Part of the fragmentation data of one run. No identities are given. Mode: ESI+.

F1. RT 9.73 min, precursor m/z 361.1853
HIGH: 105.035; 163.075 | MID: 106.039; 107.969; 158.963; 164.079; 192.944; 226.953; 255.254; 359.102

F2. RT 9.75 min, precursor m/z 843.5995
HIGH: 841.116; 841.617; 843.590 | MID: 115.113; 173.154; 231.196; 311.214; 485.351; 839.642; 840.130

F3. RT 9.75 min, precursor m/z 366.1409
HIGH: 366.140 | MID: 119.085; 129.984; 141.114; 184.889; 243.111; 252.875; 265.112

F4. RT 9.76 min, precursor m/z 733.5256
HIGH: 115.113; 117.089; 133.087; 173.153; 227.201; 255.229; 717.049; 729.514; 730.500; 731.540

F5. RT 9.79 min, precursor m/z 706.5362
HIGH: 117.092; 365.133; 366.139 | MID: 115.114; 173.155; 175.135; 226.954; 389.286; 703.542; 704.489

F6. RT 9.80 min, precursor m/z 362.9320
HIGH: 105.035; 163.075; 226.954 | MID: 106.033; 133.106; 141.116; 164.077; 192.945; 227.962; 289.265

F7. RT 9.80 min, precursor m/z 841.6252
HIGH: 838.635; 839.137; 839.638; 841.616 | MID: 115.111; 117.090; 173.154; 174.158; 231.193; 327.210

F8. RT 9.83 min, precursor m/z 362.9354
HIGH: 105.036; 163.076; 164.080; 243.107 | MID: 106.036; 158.960; 162.959; 192.903; 226.957

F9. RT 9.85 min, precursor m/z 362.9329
HIGH: 158.966; 163.075; 164.079; 226.948 | MID: 105.033; 106.034; 107.966; 129.985; 227.946; 227.989

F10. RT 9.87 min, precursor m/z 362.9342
HIGH: 105.035; 158.962; 159.971; 163.075; 226.952; 242.849; 294.941; 301.908 | MID: 107.967; 162.908

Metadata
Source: Homo sapiens
MS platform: maXis
Sample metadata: material: skin swab
Project: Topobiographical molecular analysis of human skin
